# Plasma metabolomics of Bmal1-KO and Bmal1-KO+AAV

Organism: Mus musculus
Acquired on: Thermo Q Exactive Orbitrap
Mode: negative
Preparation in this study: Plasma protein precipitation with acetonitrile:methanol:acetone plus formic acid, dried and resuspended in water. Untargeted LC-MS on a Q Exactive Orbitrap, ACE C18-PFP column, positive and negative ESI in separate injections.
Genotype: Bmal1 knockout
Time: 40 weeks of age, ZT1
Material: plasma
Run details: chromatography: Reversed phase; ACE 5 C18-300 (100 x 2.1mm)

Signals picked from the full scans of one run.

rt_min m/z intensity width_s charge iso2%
2.38 256.080 6.8e5 3 1 -
2.38 88.040 4.1e5 4 1 -
2.38 188.018 1.4e5 2 - -
2.38 283.103 1.1e5 3 1 -
2.39 147.066 4.1e5 4 1 -
2.39 145.036 2.9e5 2 - -
2.39 160.998 4.8e5 4 1 31
2.40 264.000 1.2e5 3 - -
2.41 247.073 6.0e5 3 1 -
2.41 297.056 2.1e5 3 - -
2.41 162.839 2.1e5 2 - -
2.41 231.045 2.0e5 3 1 -
2.41 160.842 1.9e5 2 - -
2.41 189.032 1.7e5 3 - -
2.41 355.098 1.1e5 2 - -
2.41 179.003 8.5e4 3 - -
2.41 120.038 3.8e5 3 - -
2.41 291.040 1.5e5 3 1 -
2.41 187.001 9.0e4 4 - -
2.41 245.043 8.8e4 3 - -
2.41 77.054 2.5e5 3 - -
2.41 270.059 9.7e4 3 - -
2.42 142.051 3.0e5 5 1 -
2.42 249.007 8.0e5 7 1 -
2.42 261.053 5.1e5 3 - -
2.44 274.987 8.5e4 4 - -
2.44 139.001 1.3e5 4 - -
2.44 245.024 1.2e5 5 1 -
2.44 221.006 1.4e5 4 - -
2.45 300.992 2.0e5 4 - -
2.45 99.008 7.7e5 4 - -
2.45 174.978 3.0e5 5 - -
2.45 201.997 1.1e5 5 - -
2.45 279.010 3.6e5 3 1 -
2.45 206.988 3.1e5 4 1 -
2.45 216.944 1.2e5 3 - -
2.45 200.972 1.2e5 3 - -
2.45 89.991 9.8e4 83 - -
2.45 397.036 9.6e4 3 1 -
2.45 176.974 9.5e4 5 - -
2.46 229.033 1.3e5 5 - -
2.46 265.030 2.5e5 6 1 -
2.46 180.066 1.0e5 4 - -
2.49 181.036 6.2e5 3 1 -
2.49 291.040 2.3e5 4 1 -
2.49 355.098 1.1e5 3 - -
2.49 261.006 9.0e4 3 - -
2.50 215.073 4.4e5 2 1 -
2.50 297.056 3.0e5 4 - -
2.50 245.043 1.2e5 3 1 -
2.50 214.077 1.1e5 3 - -
2.50 103.012 1.1e5 4 - -
2.50 103.148 9.8e4 1 - -
2.50 275.062 8.6e4 3 1 -
2.50 259.998 1.1e5 3 - -
2.51 172.031 3.0e5 5 1 -
2.51 188.017 2.5e5 4 1 -
2.51 231.045 2.3e5 3 - -
2.51 160.998 6.2e5 5 1 35
2.51 202.965 2.2e5 5 - -
2.51 217.020 9.9e4 5 - -
2.52 232.998 3.8e5 5 - -
2.52 96.969 1.5e5 7 - -
2.52 283.103 1.6e5 4 1 -
2.52 219.008 1.0e5 6 - -
2.53 239.015 4.3e5 4 1 -
2.54 215.054 7.9e5 4 1 2
2.54 124.040 2.1e5 4 1 -
2.54 146.939 1.8e5 8 - -
2.54 190.928 1.7e5 4 - -
2.54 198.936 9.2e4 4 - -
2.55 201.038 1.4e5 3 - -
2.55 256.116 1.9e5 2 1 -
2.56 147.066 4.3e5 5 1 -
2.56 201.124 1.1e5 3 1 -
2.57 208.137 3.0e5 2 1 -
2.57 557.391 1.8e5 2 1 -
2.57 472.302 9.1e4 2 1 -
2.57 145.062 2.6e5 3 1 -
2.57 155.046 1.6e5 3 - -
2.57 139.144 1.1e5 3 - -
2.58 190.018 3.8e5 3 1 5
2.58 102.056 1.5e5 3 - -
2.58 180.973 2.8e5 57 1 -
2.58 244.067 2.3e5 9 1 13
2.58 160.061 1.9e5 5 - -
2.58 162.077 1.6e5 6 1 -
2.59 253.044 1.5e5 4 1 -
2.59 345.134 1.3e5 7 - -
2.59 329.157 1.1e5 6 1 -
2.59 214.048 1.0e5 8 - -
2.59 265.989 9.8e4 6 - -
2.59 136.107 6.8e5 6 - -
2.59 283.164 5.5e5 6 1 -
2.59 266.062 5.4e5 9 - -
2.59 576.282 3.4e5 5 1 6
2.59 361.106 2.6e5 7 - -
2.59 188.046 2.2e5 7 1 -
2.59 351.151 1.6e5 7 - -
2.59 96.969 1.4e5 6 - -
